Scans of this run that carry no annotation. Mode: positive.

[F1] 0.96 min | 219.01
• (61.0113 28)
• (63.0071 7)
• (134.9561 36)
• (150.9508 24)
• (152.9669 8)
• (157.0109 71)
• (158.0133 12)
• (159.0065 100)
• (168.9620 6)
• (174.9520 8)
• (178.9461 9)
• (192.9621 51)
• (200.9995 8)
• (219.0102 12)

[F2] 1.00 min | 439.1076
• (59.2562 6)
• (65.7897 21)
• (70.6178 5)
• (85.9801 49)
• (119.5326 4)
• (166.5346 4)
• (219.2394 5)
• (231.0482 100)

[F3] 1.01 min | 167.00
• (61.0113 28)
• (71.9299 6)
• (72.9376 6)
• (78.0139 9)
• (79.0217 33)
• (90.9481 10)
• (116.9094 13)
• (134.9198 71)
• (139.0002 20)
• (141.0160 16)
• (142.9668 38)
• (143.9671 12)
• (152.9303 17)
• (157.0109 100)

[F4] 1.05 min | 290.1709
• (102.0916 9)
• (120.1020 15)
• (128.0817 7)
• (146.0812 7)
• (170.0919 4)
• (171.0765 4)
• (182.0920 4)
• (194.1286 4)
• (200.1027 7)
• (212.1390 20)
• (230.1497 32)
• (254.1494 14)
• (272.1602 25)
• (290.1706 100)

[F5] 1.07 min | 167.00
• (61.0113 21)
• (78.0139 7)
• (79.0217 28)
• (88.9531 6)
• (90.9480 8)
• (116.9094 12)
• (134.9197 57)
• (139.0001 17)
• (141.0160 15)
• (142.9669 35)
• (143.9672 10)
• (149.0230 6)
• (152.9303 14)
• (157.0109 100)

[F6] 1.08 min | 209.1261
• (61.0111 4)
• (79.0218 5)
• (79.0548 4)
• (81.0704 48)
• (134.9198 13)
• (145.0682 30)
• (146.9462 4)
• (167.9537 11)
• (184.9687 18)
• (185.9274 44)
• (185.9642 19)
• (186.9261 19)
• (203.9383 100)
• (209.1259 73)

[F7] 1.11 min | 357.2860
• (96.0812 18)
• (113.1074 5)
• (114.0915 99)
• (131.1180 33)
• (209.1649 26)
• (226.1917 11)
• (227.1752 100)
• (228.1795 6)
• (244.2017 55)
• (322.2478 12)
• (339.2757 15)
• (340.2585 34)
• (341.2620 5)
• (357.2855 45)

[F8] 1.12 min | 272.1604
• (110.0715 6)
• (128.0819 32)
• (170.0923 100)
• (171.0960 5)
• (188.1029 48)
• (212.1391 8)
• (272.1602 38)

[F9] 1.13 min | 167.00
• (61.0113 23)
• (71.9298 7)
• (79.0217 26)
• (88.9530 8)
• (90.9482 10)
• (116.9094 11)
• (134.9198 60)
• (139.0003 17)
• (141.0161 16)
• (142.9669 41)
• (143.9671 10)
• (149.0237 7)
• (152.9303 16)
• (157.0109 100)

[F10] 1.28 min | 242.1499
• (69.0704 41)
• (84.9601 8)
• (112.0871 100)
• (114.0914 12)
• (128.0818 13)
• (156.0766 53)
• (174.0872 90)
• (175.0907 4)
• (180.1489 5)
• (196.1444 5)
• (224.1389 6)
• (242.1496 44)

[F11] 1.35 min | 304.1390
• (62.0190 8)
• (69.0341 12)
• (69.0704 19)
• (71.0861 12)
• (85.0288 73)
• (97.0288 43)
• (103.0394 9)
• (109.0285 12)
• (114.0919 19)
• (127.0390 17)
• (142.0862 97)
• (184.0967 100)
• (208.0968 18)
• (250.1077 9)

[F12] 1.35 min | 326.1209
• (65.8819 5)
• (65.8873 8)
• (65.8905 12)
• (89.0600 68)
• (96.1320 5)
• (133.0856 5)
• (157.0507 5)
• (227.9286 6)
• (273.7171 6)
• (326.1213 100)

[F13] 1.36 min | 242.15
• (69.0705 31)
• (84.9602 4)
• (112.0871 58)
• (128.0819 9)
• (156.0767 40)
• (174.0872 100)
• (175.0911 4)
• (242.1496 17)

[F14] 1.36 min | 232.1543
• (55.0549 5)
• (69.0705 4)
• (96.0812 5)
• (101.0602 6)
• (114.0915 100)
• (115.0756 4)
• (115.0949 5)
• (132.1017 17)
• (214.1435 23)

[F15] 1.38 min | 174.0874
• (112.0872 100)
• (128.0820 14)
• (156.0768 28)
• (174.0873 48)

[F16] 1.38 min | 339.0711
• (147.0443 5)
• (163.0390 39)
• (203.0338 100)
• (204.0368 7)
• (231.0291 12)
• (261.0391 6)

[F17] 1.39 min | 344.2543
• (89.0601 6)
• (96.0811 6)
• (114.0915 100)
• (131.1179 21)
• (227.1752 34)
• (228.1591 12)
• (244.2019 12)
• (326.2437 16)
• (327.2259 9)

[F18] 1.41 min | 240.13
• (64.0251 8)
• (84.9601 100)
• (102.9706 11)
• (156.0766 79)
• (162.9734 69)
• (180.9840 60)

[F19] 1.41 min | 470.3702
• (96.0812 19)
• (114.0915 100)
• (131.1179 22)
• (209.1647 48)
• (226.1911 19)
• (227.1753 92)
• (228.1591 14)
• (244.2018 50)
• (322.2485 35)
• (340.2589 47)
• (357.2858 55)
• (452.3583 24)
• (453.3427 24)
• (470.3697 54)

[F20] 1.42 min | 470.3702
• (96.0811 23)
• (114.0915 100)
• (131.1178 16)
• (209.1648 37)
• (227.1751 66)
• (228.1790 16)
• (244.2018 36)
• (322.2487 28)
• (340.2581 30)
• (357.2854 31)
• (358.2891 16)
• (452.3597 15)
• (453.3438 16)
• (470.3693 24)

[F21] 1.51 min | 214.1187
• (55.9351 4)
• (69.0705 49)
• (86.0353 100)
• (88.0762 6)
• (146.0560 13)
• (154.0975 6)

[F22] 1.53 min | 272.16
• (65.0946 7)
• (84.0813 14)
• (86.0353 59)
• (101.0599 6)
• (128.0818 8)
• (146.0813 14)
• (156.0768 14)
• (170.0923 100)
• (188.1026 9)
• (194.1286 36)
• (212.1395 60)
• (254.1499 30)
• (272.1601 88)

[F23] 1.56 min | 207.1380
• (67.0549 17)
• (85.0652 14)
• (95.0859 100)
• (105.0701 18)
• (107.0857 22)
• (119.0858 25)
• (121.1014 18)
• (123.0805 67)
• (147.1166 18)
• (149.0960 62)
• (161.1324 28)
• (184.9691 60)
• (189.1274 31)
• (207.1378 36)

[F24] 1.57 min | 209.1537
• (83.0497 21)
• (97.1016 21)
• (99.0808 21)
• (107.0858 42)
• (121.1013 33)
• (125.0962 100)
• (149.0960 86)
• (149.1324 26)
• (151.1117 50)
• (153.0910 26)
• (163.1480 25)
• (191.1430 36)
• (203.9382 38)
• (209.1534 54)

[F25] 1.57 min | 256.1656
• (69.0705 24)
• (112.0872 100)
• (124.0872 5)
• (134.9561 11)
• (150.9509 7)
• (156.0767 55)
• (178.9458 7)
• (180.1494 14)
• (224.1392 16)
• (256.1655 9)

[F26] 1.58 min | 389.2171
• (65.8850 4)
• (65.8886 9)
• (89.0602 100)
• (107.0860 5)
• (125.0962 58)
• (133.0861 28)
• (135.0799 5)
• (149.0961 54)
• (151.1121 9)
• (153.0913 14)
• (163.1487 7)
• (181.0871 4)
• (191.1432 25)
• (209.1533 36)

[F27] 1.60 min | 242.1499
• (69.0705 35)
• (86.0353 8)
• (114.0664 86)
• (116.0456 100)
• (156.0767 87)
• (174.0872 41)

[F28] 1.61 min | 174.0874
• (86.0354 10)
• (86.0605 4)
• (98.0352 4)
• (114.0665 89)
• (116.0456 100)
• (156.0767 30)

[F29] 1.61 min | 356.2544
• (85.0652 10)
• (96.0812 7)
• (113.0600 10)
• (114.0916 100)
• (131.1179 10)
• (190.1229 5)
• (208.1331 18)
• (227.1754 13)
• (244.2020 5)

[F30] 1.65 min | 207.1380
• (67.0549 12)
• (95.0859 100)
• (105.0702 13)
• (107.0858 25)
• (119.0857 28)
• (121.1013 21)
• (123.0806 77)
• (147.1169 17)
• (149.0961 53)
• (161.1323 27)
• (165.1276 13)
• (184.9691 45)
• (189.1273 26)
• (207.1381 32)

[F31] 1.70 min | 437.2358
• (79.0218 1)
• (87.9116 1)
• (99.0569 1)
• (112.9784 1)
• (114.0907 1)
• (149.0233 4)
• (153.0426 1)
• (437.2353 100)

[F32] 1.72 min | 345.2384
• (96.0811 7)
• (114.0915 100)
• (132.1019 16)
• (227.1753 9)
• (228.1592 65)
• (229.1631 5)
• (245.1854 14)
• (327.2277 24)

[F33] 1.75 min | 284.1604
• (69.0705 47)
• (110.0714 8)
• (156.0767 7)
• (170.0923 100)
• (171.0953 4)
• (198.0872 56)
• (216.0976 32)
• (224.9272 8)

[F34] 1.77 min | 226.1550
• (69.0704 15)
• (100.0508 100)
• (140.0817 18)
• (158.0923 24)

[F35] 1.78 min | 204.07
• (61.0112 9)
• (65.8865 6)
• (84.9601 100)
• (95.0859 5)
• (102.9705 5)
• (109.1014 5)
• (136.0119 13)
• (159.1172 4)
• (162.9728 22)
• (180.9835 21)

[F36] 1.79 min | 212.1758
• (60.0563 8)
• (69.0704 26)
• (84.0560 11)
• (88.0761 12)
• (126.1027 91)
• (127.1064 5)
• (144.1131 56)
• (194.1650 8)
• (212.1756 100)

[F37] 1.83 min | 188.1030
• (86.0605 4)
• (110.0715 15)
• (111.0795 5)
• (128.0819 16)
• (170.0924 100)
• (171.0960 5)
• (188.1030 24)

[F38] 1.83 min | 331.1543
• (119.0494 22)
• (137.0598 84)
• (149.0601 18)
• (151.0755 100)
• (163.0751 38)
• (189.0910 36)
• (195.0806 27)
• (221.0959 19)
• (223.0760 18)
• (227.1069 57)
• (253.0863 22)
• (253.1222 30)
• (255.1016 39)
• (267.1007 17)

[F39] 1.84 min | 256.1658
• (63.8979 6)
• (69.0705 18)
• (110.0715 5)
• (128.0820 15)
• (170.0923 100)
• (171.0960 5)
• (188.1029 51)
• (256.1654 15)

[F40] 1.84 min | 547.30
• (65.0965 14)
• (102.0912 4)
• (170.0925 34)
• (188.1030 59)
• (256.1657 100)
• (492.0644 4)

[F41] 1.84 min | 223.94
• (55.9350 10)
• (61.0113 8)
• (62.0191 100)
• (71.9299 14)
• (72.9378 9)
• (90.9481 11)
• (93.0704 7)
• (118.9248 11)
• (137.0115 8)
• (146.9959 7)
• (150.9511 7)
• (155.9745 11)
• (165.0066 32)
• (165.0546 8)

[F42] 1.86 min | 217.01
• (61.0113 11)
• (114.0915 22)
• (115.0949 22)
• (139.0004 6)
• (157.0109 100)

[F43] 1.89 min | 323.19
• (61.0111 1)
• (112.9761 1)
• (114.0918 2)
• (165.1068 1)
• (197.9103 1)
• (228.9281 5)
• (234.9178 1)
• (244.9724 3)
• (245.9313 3)
• (246.9391 2)
• (251.0905 1)
• (263.9411 5)
• (323.1938 100)

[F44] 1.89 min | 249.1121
• (129.0700 20)
• (131.0855 34)
• (143.0856 11)
• (157.0647 17)
• (159.0803 76)
• (161.0961 22)
• (171.0805 18)
• (187.0751 55)
• (188.9249 18)
• (189.0908 32)
• (204.0780 38)
• (216.0779 14)
• (231.1014 24)
• (249.1118 100)

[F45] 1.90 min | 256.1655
• (69.0705 19)
• (110.0715 5)
• (128.0819 14)
• (134.9560 9)
• (150.9511 5)
• (170.0923 100)
• (171.0962 5)
• (178.9454 4)
• (188.1029 53)
• (256.1655 15)

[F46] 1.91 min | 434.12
• (283.0598 100)
• (284.0633 38)
• (295.0601 8)
• (309.0750 19)
• (310.0782 8)
• (313.0703 80)
• (314.0735 32)
• (323.0910 23)
• (324.0942 10)
• (337.0702 32)
• (338.0735 15)
• (349.0702 15)
• (361.0701 11)
• (379.0812 12)

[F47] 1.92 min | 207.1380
• (81.0703 7)
• (85.0289 100)
• (109.1014 18)
• (119.0856 5)
• (121.1014 13)
• (123.1169 81)
• (125.0598 10)
• (147.0805 6)
• (147.1167 12)
• (149.0960 21)
• (151.0753 6)
• (184.9692 10)
• (189.1272 12)
• (207.1379 30)

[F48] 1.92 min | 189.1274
• (69.0341 5)
• (105.0704 4)
• (119.0855 16)
• (143.0853 5)
• (144.9474 7)
• (145.1011 22)
• (147.0803 10)
• (147.1168 31)
• (156.0932 32)
• (159.1167 16)
• (171.1166 78)
• (172.1200 7)
• (174.1038 10)
• (189.1273 100)

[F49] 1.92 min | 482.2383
• (65.0844 6)
• (105.0704 5)
• (133.0649 5)
• (151.0751 5)
• (165.0909 7)
• (167.0705 14)
• (177.0546 8)
• (179.0699 6)
• (181.0860 4)
• (193.0859 100)
• (194.0890 8)
• (211.0963 76)
• (212.0998 6)
• (262.1180 13)

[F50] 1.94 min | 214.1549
• (58.0658 11)
• (60.0563 7)
• (69.0705 46)
• (84.0813 6)
• (100.0872 100)
• (128.0819 21)
• (128.1182 6)
• (146.0923 18)
• (168.1494 100)
• (169.1532 7)
• (196.1443 4)
• (214.1549 10)

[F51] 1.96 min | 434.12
• (283.0600 85)
• (284.0647 32)
• (295.0595 10)
• (313.0700 100)
• (314.0730 40)
• (323.0904 24)
• (324.0940 11)
• (337.0697 33)
• (338.0737 15)
• (343.0814 10)
• (351.0856 9)
• (379.0803 14)
• (397.0925 22)
• (398.0936 10)

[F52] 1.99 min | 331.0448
• (271.0234 14)
• (299.0182 100)
• (300.0224 12)
• (316.0210 49)
• (317.0259 4)
• (331.0444 52)

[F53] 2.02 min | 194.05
• (133.0284 92)
• (134.0317 15)
• (135.0439 4)
• (137.0596 17)
• (149.0597 12)
• (165.0546 18)
• (166.0581 4)
• (166.9952 7)
• (178.0259 37)
• (179.0295 6)
• (185.0059 5)
• (194.0528 100)

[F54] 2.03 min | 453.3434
• (100.1124 87)
• (114.0916 8)
• (139.0866 9)
• (182.1536 17)
• (209.1648 100)
• (210.1488 91)
• (211.1523 9)
• (226.1913 29)
• (227.1754 8)
• (228.1593 10)
• (326.2796 22)
• (336.2280 22)
• (435.3329 21)
• (453.3434 57)

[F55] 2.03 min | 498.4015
• (100.1124 54)
• (112.9482 6)
• (117.9262 6)
• (209.1650 87)
• (210.1479 72)
• (226.1914 30)
• (326.2791 28)
• (336.2282 30)
• (435.3323 52)
• (453.3432 100)
• (454.3442 23)

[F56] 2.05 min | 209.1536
• (69.0341 8)
• (81.0340 8)
• (107.0858 9)
• (109.0650 8)
• (121.1013 13)
• (123.0805 7)
• (123.1168 7)
• (149.0961 9)
• (151.1115 7)
• (165.1274 100)
• (166.1306 10)
• (185.9278 9)
• (203.9383 17)
• (209.1537 18)

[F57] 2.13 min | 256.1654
• (69.0705 20)
• (114.0664 100)
• (130.0611 18)
• (134.9562 6)
• (156.0767 75)
• (170.0923 17)
• (188.1030 6)

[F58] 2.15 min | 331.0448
• (271.0233 16)
• (299.0184 100)
• (300.0225 11)
• (316.0211 52)
• (317.0247 5)
• (331.0446 58)

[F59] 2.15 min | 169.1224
• (57.0706 6)
• (109.1015 66)
• (111.0807 83)
• (127.1119 100)
• (128.1153 4)
• (169.1223 11)

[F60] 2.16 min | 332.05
• (271.0235 19)
• (272.0269 5)
• (299.0184 100)
• (300.0220 37)
• (316.0211 53)
• (317.0245 19)
• (332.0481 21)

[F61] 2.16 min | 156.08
• (61.0113 6)
• (72.9377 24)
• (74.9381 6)
• (90.9481 7)
• (110.0717 5)
• (113.9639 37)
• (114.0664 100)
• (115.9642 19)
• (126.9556 5)
• (131.9743 9)
• (156.0767 12)

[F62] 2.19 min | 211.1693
• (69.0705 17)
• (81.0704 17)
• (95.0858 32)
• (107.0858 19)
• (109.0650 13)
• (109.1014 100)
• (119.0857 19)
• (123.0805 14)
• (133.1013 18)
• (135.1168 70)
• (137.0960 18)
• (151.1481 15)
• (175.1479 15)
• (193.1589 12)

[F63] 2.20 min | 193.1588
• (83.0496 23)
• (95.0860 41)
• (107.0858 45)
• (109.1014 62)
• (119.0856 41)
• (121.1015 28)
• (123.0806 28)
• (133.1012 35)
• (135.0442 22)
• (135.1169 76)
• (137.0962 26)
• (149.1326 26)
• (175.1481 42)
• (193.1587 100)

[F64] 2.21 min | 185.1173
• (55.0548 19)
• (69.0704 40)
• (71.0499 27)
• (87.0446 33)
• (93.0702 28)
• (97.0651 36)
• (107.0859 55)
• (113.0598 100)
• (117.9798 20)
• (121.1013 48)
• (125.0962 42)
• (139.1116 74)
• (149.0959 21)
• (167.1061 24)

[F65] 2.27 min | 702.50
• (701.4933 100)
• (702.4963 85)

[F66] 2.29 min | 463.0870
• (299.0185 34)
• (316.0212 11)
• (331.0447 100)
• (332.0480 11)

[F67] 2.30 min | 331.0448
• (114.0916 5)
• (271.0235 16)
• (299.0184 100)
• (300.0225 11)
• (316.0211 51)
• (317.0242 5)
• (331.0445 54)

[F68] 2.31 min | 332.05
• (271.0233 20)
• (272.0270 6)
• (299.0185 100)
• (300.0220 39)
• (316.0211 54)
• (317.0245 21)
• (332.0479 20)

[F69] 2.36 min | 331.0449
• (271.0234 15)
• (299.0182 100)
• (300.0223 11)
• (316.0209 49)
• (317.0244 4)
• (331.0443 54)

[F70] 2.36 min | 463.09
• (114.0915 10)
• (299.0182 33)
• (316.0206 12)
• (331.0444 100)
• (332.0471 12)

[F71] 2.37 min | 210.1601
• (69.0705 10)
• (72.0813 13)
• (114.1028 6)
• (142.0975 100)

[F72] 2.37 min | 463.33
• (114.0916 2)
• (299.0185 6)
• (300.0223 1)
• (316.0212 2)
• (331.0446 16)
• (332.0483 3)
• (463.3253 100)

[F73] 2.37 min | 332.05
• (271.0235 19)
• (272.0269 6)
• (299.0184 100)
• (300.0221 36)
• (316.0212 54)
• (317.0247 18)
• (332.0481 20)

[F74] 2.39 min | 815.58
• (64.1925 3)
• (64.1964 4)
• (815.5798 100)

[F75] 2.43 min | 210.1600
• (69.0705 11)
• (72.0813 14)
• (114.1027 5)
• (142.0974 100)
• (143.1014 4)

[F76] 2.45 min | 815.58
• (116.8425 1)
• (120.1398 1)
• (227.0988 1)
• (343.3323 1)
• (574.0017 1)
• (658.4479 1)
• (815.5800 100)

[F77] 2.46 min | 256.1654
• (69.0704 34)
• (86.0353 100)
• (154.0974 47)
• (156.0766 39)
• (188.1028 20)
• (256.1654 6)

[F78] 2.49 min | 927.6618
• (64.5647 2)
• (927.6613 100)

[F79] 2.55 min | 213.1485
• (55.0549 19)
• (67.0548 19)
• (71.0497 57)
• (81.0703 19)
• (83.0859 29)
• (88.0760 18)
• (93.0702 13)
• (97.0651 100)
• (97.1015 60)
• (107.0857 19)
• (109.1013 13)
• (125.0961 42)
• (195.1377 29)
• (213.1478 42)

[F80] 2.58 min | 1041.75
• (1040.7454 83)
• (1041.7479 100)

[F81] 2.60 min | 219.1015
• (129.0699 14)
• (131.0855 27)
• (141.0698 16)
• (157.0647 18)
• (159.0066 7)
• (159.0804 28)
• (169.0645 14)
• (174.0674 46)
• (175.0749 11)
• (186.0673 12)
• (189.0909 100)
• (190.0942 10)
• (201.0908 37)
• (219.1014 42)

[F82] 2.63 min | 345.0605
• (60.0450 4)
• (69.0704 5)
• (98.0966 5)
• (114.0914 52)
• (285.0386 12)
• (313.0335 90)
• (314.0383 15)
• (315.0131 10)
• (330.0364 100)
• (331.0368 7)
• (345.0602 76)

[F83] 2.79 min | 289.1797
• (57.0704 11)
• (81.0702 11)
• (109.0649 24)
• (145.1007 15)
• (147.0804 19)
• (173.0959 22)
• (191.1062 11)
• (203.1065 15)
• (211.1477 12)
• (215.1061 15)
• (229.1585 25)
• (233.1168 100)
• (271.1690 17)
• (289.1776 16)

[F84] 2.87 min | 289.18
• (57.0705 19)
• (81.0703 19)
• (109.0649 37)
• (145.1012 28)
• (147.0805 25)
• (173.0956 29)
• (187.1115 14)
• (191.1069 17)
• (203.1063 18)
• (215.1062 25)
• (229.1590 21)
• (233.1168 100)
• (271.1702 22)
• (289.1791 19)

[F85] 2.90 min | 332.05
• (271.0230 17)
• (272.0269 5)
• (299.0180 100)
• (300.0216 37)
• (316.0205 53)
• (317.0240 18)
• (332.0474 19)

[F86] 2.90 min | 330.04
• (271.0233 14)
• (299.0180 100)
• (315.0129 25)
• (316.0206 54)
• (330.0366 18)

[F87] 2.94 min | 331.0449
• (64.0041 80)
• (114.0917 5)
• (271.0229 21)
• (272.8845 4)
• (285.8523 8)
• (290.3293 5)
• (299.0181 100)
• (300.0212 8)
• (315.0126 9)
• (315.0859 20)
• (316.0212 59)
• (331.0442 62)

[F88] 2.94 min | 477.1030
• (313.0334 12)
• (314.0415 12)
• (330.0362 19)
• (345.0598 100)
• (346.0634 13)

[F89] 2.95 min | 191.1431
• (71.0497 31)
• (105.0701 20)
• (107.0858 65)
• (109.1014 66)
• (121.0649 13)
• (121.1013 50)
• (123.0806 15)
• (131.0856 40)
• (133.1011 34)
• (135.0803 30)
• (147.1167 28)
• (149.1324 19)
• (173.1323 52)
• (191.1429 100)

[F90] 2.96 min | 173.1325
• (105.0701 3)
• (119.0856 5)
• (131.0855 53)
• (132.0887 4)
• (144.0930 3)
• (145.1011 17)
• (149.9403 2)
• (158.1088 15)
• (173.1323 100)

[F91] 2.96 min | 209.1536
• (107.0858 10)
• (109.0650 100)
• (109.1013 12)
• (121.1012 8)
• (123.0805 11)
• (133.1011 8)
• (135.0804 23)
• (149.1324 9)
• (151.1116 38)
• (173.1322 11)
• (186.9270 7)
• (191.1428 39)
• (203.9382 11)
• (209.1535 14)

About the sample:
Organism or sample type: Euphorbiaceae
Instrument: Q-Exactive Plus
Preparation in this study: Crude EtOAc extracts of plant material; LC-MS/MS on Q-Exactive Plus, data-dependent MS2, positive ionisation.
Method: Q-Exactive Plus, ddMS2, positive mode
Extract: ethyl acetate
Setting: New Caledonia
Material: plant crude extract
Study: New Caledonian Euphorbiaceae part2
